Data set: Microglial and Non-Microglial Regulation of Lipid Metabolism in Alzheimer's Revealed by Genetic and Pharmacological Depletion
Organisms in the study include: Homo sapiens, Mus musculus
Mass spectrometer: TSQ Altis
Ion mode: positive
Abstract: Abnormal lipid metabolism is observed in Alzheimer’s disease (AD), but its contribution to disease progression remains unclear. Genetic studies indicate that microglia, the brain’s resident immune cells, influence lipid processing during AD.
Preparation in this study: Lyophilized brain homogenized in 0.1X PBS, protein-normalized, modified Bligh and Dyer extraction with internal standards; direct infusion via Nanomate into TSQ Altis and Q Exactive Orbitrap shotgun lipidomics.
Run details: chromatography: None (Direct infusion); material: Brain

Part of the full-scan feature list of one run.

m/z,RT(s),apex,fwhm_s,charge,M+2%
717.3,394,4.8e5,6,1,-
927.6,394,2.3e5,9,-,-
853.6,395,4.9e5,4,-,-
611.5,396,3.6e5,3,-,-
746.7,396,3.2e5,8,-,-
744.6,396,3.0e5,8,-,-
612.6,396,3.0e5,22,-,-
994.0,396,2.5e5,6,-,-
936.8,396,2.3e5,14,-,-
629.7,396,2.8e5,20,-,-
657.8,396,2.4e5,14,-,-
627.3,397,4.5e5,6,-,-
888.6,397,2.9e5,3,-,-
645.4,398,6.1e5,3,-,-
876.5,398,3.9e5,3,1,-
608.6,398,2.8e5,7,-,-
966.0,399,2.8e5,6,-,-
702.5,400,3.4e5,8,-,-
922.9,400,2.3e5,6,-,-
715.5,400,6.1e5,3,-,-
869.4,400,3.4e5,6,-,-
901.3,400,2.9e5,5,-,-
902.0,400,2.7e5,3,-,-
828.6,401,3.3e5,3,-,-
935.9,401,2.3e5,13,-,-
944.8,402,5.0e5,3,-,-
718.3,402,3.9e5,3,1,-
825.5,402,3.6e5,4,-,-
647.3,402,2.4e5,7,-,-
747.4,403,3.8e5,4,-,-
748.2,403,3.1e5,3,-,-
635.8,403,2.9e5,9,-,-
690.4,404,3.4e5,12,-,-
906.7,404,2.8e5,6,-,-
724.6,404,2.3e5,7,-,-
714.6,405,5.3e5,5,-,-
642.2,405,3.6e5,11,-,-
990.5,405,2.9e5,3,-,-
731.3,407,4.3e5,6,-,-
621.9,407,3.2e5,8,1,-
760.1,407,2.5e5,6,-,-
635.3,408,3.1e5,38,-,-
897.9,408,2.8e5,8,1,-
966.4,408,2.7e5,9,-,-
643.1,408,2.5e5,10,-,-
625.2,408,5.8e5,3,-,-
782.2,408,2.6e5,4,-,-
630.9,408,2.3e5,14,-,-
615.0,409,2.9e5,11,1,-
934.4,409,2.7e5,3,-,-
982.5,411,3.2e5,4,-,-
774.1,411,2.4e5,6,-,-
679.3,412,9.2e5,5,-,-
645.0,412,2.3e5,8,-,-
759.5,414,4.8e5,5,-,-
959.5,415,3.1e5,3,-,-
672.5,416,3.8e5,5,-,-
673.3,416,3.7e5,5,-,-
921.6,416,5.0e5,3,-,-
709.4,417,4.8e5,3,-,-
